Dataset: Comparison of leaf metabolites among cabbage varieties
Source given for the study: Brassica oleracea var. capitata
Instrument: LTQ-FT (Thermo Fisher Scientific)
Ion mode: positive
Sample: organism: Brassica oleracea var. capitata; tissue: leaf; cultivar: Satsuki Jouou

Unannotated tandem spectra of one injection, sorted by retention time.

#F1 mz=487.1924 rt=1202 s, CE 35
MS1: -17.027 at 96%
244.2226:26 262.0697:88 308.1268:999

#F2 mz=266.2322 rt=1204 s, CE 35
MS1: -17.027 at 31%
86.1130:34 138.0172:39 163.0810:53 166.0943:128 167.1017:57 168.0863:25 173.9523:58 202.1362:501 203.0526:33 222.9450:30 238.0116:999 239.0357:42 248.0473:70 249.1803:95 251.0420:147

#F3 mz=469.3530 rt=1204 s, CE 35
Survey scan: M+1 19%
226.1718:39 249.2587:45 259.0487:31 261.0013:127 263.2299:23 272.9772:82 306.9852:127 318.1952:117 320.1458:55 337.0587:41 339.9559:999 347.7747:98 349.3372:41 350.9315:91 357.2423:73 377.3689:121 398.2334:45 405.2061:40 410.1921:45 420.4436:68 423.3734:56 425.2469:274 451.1308:363 452.1621:122 454.0453:60

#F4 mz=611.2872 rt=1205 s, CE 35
174.1831:24 195.0882:143 196.1794:64 224.2367:24 236.1472:68 237.1802:56 337.3670:28 365.3040:71 366.1697:111 367.1480:38 368.2474:65 369.2501:103 370.2774:26 381.2276:22 397.2585:440 398.2471:999 399.2311:222 435.2502:26 436.2795:75 437.1732:125 438.1904:33 448.2823:448 449.2184:975 450.1819:267 561.3398:21 578.2969:277 579.3278:138 592.2388:38 593.2826:60

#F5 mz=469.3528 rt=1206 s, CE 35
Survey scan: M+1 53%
221.2289:279 229.0948:44 235.1166:163 235.9824:130 239.2156:57 246.0111:250 258.1286:112 259.1160:155 294.1425:228 295.0808:278 302.9235:53 307.2835:73 331.0958:340 339.9871:826 349.4316:337 353.7615:151 364.8576:77 387.8194:457 399.8152:409 409.7020:332 411.4386:73 413.3591:289 423.1829:403 428.0720:322 431.1132:69 432.9895:158 436.1038:172 436.9450:139 442.2231:286 445.4656:700 451.0983:999 452.3318:77 454.1101:176

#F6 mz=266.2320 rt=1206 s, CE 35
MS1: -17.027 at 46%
137.9883:34 154.1339:26 163.1700:36 166.0863:158 167.1589:21 174.1647:77 195.0906:20 202.0286:490 203.0668:25 223.0639:42 225.1027:37 231.1459:25 237.9548:999 248.0619:80 249.1636:318 250.0974:45 251.0810:242 258.0621:36

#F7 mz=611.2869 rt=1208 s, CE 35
174.1747:24 195.1296:157 196.1982:64 236.2154:62 237.2552:36 349.1456:20 365.1669:62 366.2417:118 367.3406:37 368.2830:62 369.2108:104 397.2385:460 398.2763:999 399.3498:181 414.2134:20 435.1433:33 436.1398:47 437.1600:145 438.2038:24 448.2155:433 449.2172:967 450.2188:198 578.2328:343 579.2654:93 592.2618:38 593.2389:52

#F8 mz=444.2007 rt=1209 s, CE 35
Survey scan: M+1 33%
367.1776:89 385.1203:999

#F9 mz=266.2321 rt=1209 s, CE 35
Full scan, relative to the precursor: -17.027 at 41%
166.0396:99 167.0561:66 174.1532:69 175.0884:25 194.1027:23 202.0027:552 222.9828:44 225.0654:24 238.0520:999 239.0497:56 249.2021:387 250.8755:315

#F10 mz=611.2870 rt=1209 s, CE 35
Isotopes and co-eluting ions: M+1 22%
174.1011:24 195.1146:143 196.0882:76 224.2342:27 236.2054:60 237.1535:33 365.1382:56 366.2048:129 367.3125:33 368.1677:50 369.2490:87 370.3215:20 397.2380:445 398.2586:999 399.2499:188 414.3065:26 435.2728:37 436.2305:74 437.2278:154 438.3292:25 448.2436:455 449.2021:995 450.2752:245 577.3179:28 578.2852:338 579.2852:97 592.2150:36 593.3181:54

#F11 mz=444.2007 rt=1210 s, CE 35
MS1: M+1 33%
367.2215:88 385.1908:999

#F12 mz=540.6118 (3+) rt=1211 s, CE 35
234.3598:359 297.0717:324 322.9057:126 348.1253:175 352.1884:274 378.7698:317 381.0467:112 399.0804:242 401.2791:77 406.2747:288 407.2023:597 419.2643:98 452.5862:128 466.3891:367 479.1292:105 481.2501:194 483.6349:492 498.2110:424 504.3222:264 679.7859:246 736.5005:999 807.5234:387

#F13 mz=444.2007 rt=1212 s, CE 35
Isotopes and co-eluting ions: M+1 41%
367.1799:86 385.0974:999

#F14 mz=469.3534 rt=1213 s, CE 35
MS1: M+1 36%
173.8468:80 185.0512:92 208.1950:104 268.0373:34 275.2353:32 291.0907:64 311.1313:73 313.2644:73 322.1742:68 323.3229:25 324.1639:58 335.1796:92 335.8899:80 337.2901:207 349.8990:60 381.1916:68 391.3200:37 404.3133:250 405.8972:65 407.4035:268 411.8496:166 423.3188:250 424.2786:75 425.1646:28 426.8593:338 428.2241:52 440.9783:83 450.7619:999 451.8574:246 454.0284:34 460.9096:239 466.0584:168

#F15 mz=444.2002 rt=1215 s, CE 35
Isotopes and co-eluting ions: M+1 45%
367.2224:102 385.1320:999

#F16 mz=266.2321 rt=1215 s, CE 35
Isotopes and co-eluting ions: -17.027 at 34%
145.1574:42 166.1678:153 167.1319:92 174.1411:85 192.1622:29 195.0081:31 202.0858:768 203.0278:78 213.1147:34 223.0279:75 225.0572:75 230.1758:27 237.9416:999 239.0602:83 249.2109:701 250.0208:85 250.9868:471

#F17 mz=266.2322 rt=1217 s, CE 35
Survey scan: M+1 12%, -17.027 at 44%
147.1715:47 165.9627:60 167.1224:42 174.0504:43 175.1905:27 201.9193:476 202.8975:25 222.8900:48 230.0897:21 237.9300:999 249.1741:246 250.2177:45 251.0527:221

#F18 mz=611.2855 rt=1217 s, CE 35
174.1561:26 195.0799:133 196.1931:61 224.2489:23 236.1935:64 237.2181:41 349.3287:20 365.2592:68 366.2562:104 367.2708:31 368.2785:62 369.2382:94 397.2670:450 398.2776:986 399.3027:126 435.1642:32 436.1523:54 437.1957:146 438.3016:23 448.2476:387 449.2421:999 450.2090:178 561.2805:21 578.2569:359 579.2632:69 592.2488:31 593.2208:45

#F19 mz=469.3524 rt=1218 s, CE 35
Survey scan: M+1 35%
206.9880:152 223.2745:98 270.0420:145 277.9245:59 286.8047:83 340.1089:143 355.1247:89 377.3250:200 379.3747:43 383.3989:46 384.1525:166 389.1319:151 394.7622:62 405.3499:216 406.0224:152 410.2469:52 418.8067:139 423.0234:454 427.1768:112 439.0781:166 444.1125:182 444.8080:152 447.8587:80 451.1276:999 452.1270:284 460.7104:95

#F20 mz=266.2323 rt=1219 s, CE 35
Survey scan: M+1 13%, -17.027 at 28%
138.1495:34 147.0964:53 165.9933:125 174.1138:106 202.1158:538 220.0886:25 223.2702:30 238.0721:999 239.1458:48 248.0305:88 249.2424:48 249.9352:49 251.0308:311

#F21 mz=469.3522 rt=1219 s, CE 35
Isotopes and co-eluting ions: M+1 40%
173.9117:117 223.1466:186 261.1883:233 284.1156:537 288.2610:323 293.3014:264 296.3016:156 305.3348:314 306.0791:188 309.0861:220 319.0636:241 340.3239:280 346.1641:178 381.1700:298 393.7380:452 405.1218:560 406.1091:545 407.0533:132 410.3842:85 419.3640:418 422.7836:155 425.1537:350 426.0652:551 431.8571:729 433.2550:759 437.1573:297 445.3096:297 449.7516:100 451.0009:999 452.2209:706

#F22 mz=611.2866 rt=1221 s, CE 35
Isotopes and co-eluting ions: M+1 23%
174.1463:21 195.1356:153 196.2508:55 224.2118:25 236.1574:59 237.1383:45 365.2618:67 366.2759:105 367.3172:54 368.2322:63 369.2196:98 381.2108:32 397.2905:427 398.2824:976 399.3031:237 414.2343:23 435.1744:34 436.1870:81 437.1979:129 438.3054:30 448.2286:407 449.2186:999 450.2150:289 561.2490:22 578.2610:305 579.3533:120 592.3105:32 593.2596:48

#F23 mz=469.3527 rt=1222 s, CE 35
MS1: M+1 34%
188.0764:71 217.0450:78 267.1416:41 288.0239:116 293.7079:123 307.0134:130 311.0048:140 313.3193:74 320.1677:254 339.9603:267 349.0883:157 353.1737:80 365.6619:200 397.0581:192 404.9657:161 407.2405:44 413.0489:130 419.3697:157 425.2789:41 437.4753:149 439.7899:67 442.1721:68 444.4415:119 445.3324:313 445.9430:127 451.1499:999 452.4058:501

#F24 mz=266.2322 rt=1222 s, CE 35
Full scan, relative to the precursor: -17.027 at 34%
166.0060:71 167.0678:53 174.0352:47 175.0315:33 194.9844:41 202.0642:348 203.1007:33 221.1966:35 223.0416:29 224.9550:22 229.9653:26 237.9039:999 238.9120:34 248.0526:90 249.0748:45 250.0478:34 251.0759:177

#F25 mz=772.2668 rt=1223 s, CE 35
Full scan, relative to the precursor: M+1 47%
238.2492:723 316.0851:154 323.8194:434 368.3510:172 368.9900:373 373.0966:551 491.9313:147 504.3596:433 548.4164:388 559.3403:129 560.2042:128 562.6741:121 581.4326:320 609.4197:215 658.3268:714 660.4185:999 676.1764:267 691.7476:233 695.3526:337 713.2537:94 718.0534:190 723.2324:120

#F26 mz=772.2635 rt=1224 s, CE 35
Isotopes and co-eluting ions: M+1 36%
336.3835:63 351.0925:81 457.2035:271 498.1482:407 526.3331:169 607.3030:330 609.6399:496 643.2154:142 665.3377:160 675.1284:87 679.4102:105 711.2318:224 720.1678:146 733.7766:599 753.9517:829 755.0029:999

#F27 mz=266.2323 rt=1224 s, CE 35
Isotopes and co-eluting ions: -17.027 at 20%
138.1539:23 166.0086:87 167.1373:70 174.1679:109 202.0673:412 203.1177:33 220.9775:25 223.0749:55 224.0196:26 224.9433:29 237.9586:999 239.1861:70 248.2492:74 249.1463:255 250.0685:23 251.0736:257

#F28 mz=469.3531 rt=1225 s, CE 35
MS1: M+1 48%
185.0529:575 188.1325:474 195.1433:78 203.0917:380 205.1634:999 207.0451:294 231.1855:142 233.9669:218 245.1377:261 245.8579:95 261.3055:156 264.9242:109 288.1024:197 291.8589:261 298.1359:529 306.8199:155 311.1741:249 318.1180:391 325.2193:203 331.2394:114 332.2203:159 348.2122:101 350.8713:91 353.1480:144 353.7516:247 363.3943:105 365.1830:95 376.0369:156 394.0075:146 408.4261:91 412.2453:152 433.1534:167 446.5144:609 447.3548:105 451.2593:351 459.8448:447

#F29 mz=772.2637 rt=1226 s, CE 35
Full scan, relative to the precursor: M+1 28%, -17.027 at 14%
327.1878:434 360.0974:147 364.2725:424 369.2167:196 394.4150:660 395.2032:137 447.2346:209 540.1048:473 562.3527:453 579.8879:999 586.0991:529 639.7519:411 643.0861:522 644.4526:157 666.4860:888 685.5349:482 697.2990:860 715.2958:176 741.4510:137 754.3117:821

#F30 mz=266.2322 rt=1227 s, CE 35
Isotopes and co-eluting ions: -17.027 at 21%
138.1721:35 166.1776:63 167.2030:61 174.0613:81 202.0878:565 203.0121:35 220.9375:26 237.9601:777 238.8254:31 249.0922:999 249.9954:72 250.9715:323 253.0644:32

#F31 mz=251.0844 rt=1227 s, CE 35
130.1267:999 175.1792:78 204.9070:31 207.0616:61 215.0751:24 223.1517:21 233.1102:127 234.7661:69

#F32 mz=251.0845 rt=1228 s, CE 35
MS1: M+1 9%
130.0794:999

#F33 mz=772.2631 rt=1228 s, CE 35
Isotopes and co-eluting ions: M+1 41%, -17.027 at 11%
291.0575:263 341.2479:187 369.2281:285 371.2306:320 419.0307:408 484.2854:92 489.9784:202 558.1946:370 559.3657:85 560.0450:98 608.4395:66 626.2786:72 629.9322:231 637.6248:119 651.2521:165 658.5620:160 659.6126:356 674.6562:119 677.6953:105 705.9542:526 734.4198:489 754.1318:999

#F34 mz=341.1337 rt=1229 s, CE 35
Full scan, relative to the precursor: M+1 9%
119.0986:43 148.1579:49 162.2069:297 172.9653:38 187.1606:66 207.0405:60 212.0397:30 242.8824:20 244.1302:53 247.1472:29 248.0334:26 251.0353:60 263.0885:43 264.2269:39 265.1720:25 265.9594:47 269.0798:22 270.9225:77 278.0444:29 279.8045:22 285.2656:25 287.0500:29 291.2499:76 295.0751:158 297.2457:64 300.2867:48 309.2689:56 322.9210:585 323.7511:999 325.0543:160 326.1492:59 326.9304:29 334.6720:24

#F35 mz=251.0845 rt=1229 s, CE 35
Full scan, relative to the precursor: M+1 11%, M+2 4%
86.1076:30 130.0606:999 175.0804:21

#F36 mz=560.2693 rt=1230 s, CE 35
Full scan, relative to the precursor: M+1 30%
189.1922:21 233.1706:26 253.2417:21 263.1225:54 281.2178:70 325.1704:88 373.2076:20 381.1097:61 391.2677:21 409.1244:55 483.3010:21 501.1707:999

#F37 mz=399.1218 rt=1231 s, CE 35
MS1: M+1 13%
130.0662:364 147.1425:75 159.9821:49 177.1699:146 201.9988:25 205.1060:73 206.1796:74 208.9353:22 237.0847:999 242.1720:26 279.1360:33 284.1064:44 292.1823:30 311.3873:36 349.1829:33 352.3242:26 366.2336:58 381.0648:145 382.2829:55

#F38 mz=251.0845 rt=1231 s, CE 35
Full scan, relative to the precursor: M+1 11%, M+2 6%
130.1146:999 207.1503:25 232.8715:30

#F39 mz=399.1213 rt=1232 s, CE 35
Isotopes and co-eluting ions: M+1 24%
144.1167:102 147.1259:50 160.1231:49 162.1041:23 171.2195:30 177.1994:60 181.2038:35 201.0091:40 205.1745:141 206.1079:66 207.2531:34 216.2240:47 219.0503:26 237.1305:999 239.1268:36 247.3077:39 250.2542:25 255.2657:38 268.2102:28 279.0579:38 284.2572:90 308.1655:72 310.1950:25 325.1902:46 365.8664:42 367.3585:58 368.1691:54 378.6549:37 381.0304:104 382.0867:29 382.7942:38 384.0951:75

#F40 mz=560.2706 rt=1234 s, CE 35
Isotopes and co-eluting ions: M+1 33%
189.2048:30 233.0896:25 253.1502:29 263.1649:50 281.2229:73 325.1703:59 381.1203:45 409.2620:62 483.1917:22 501.2003:999
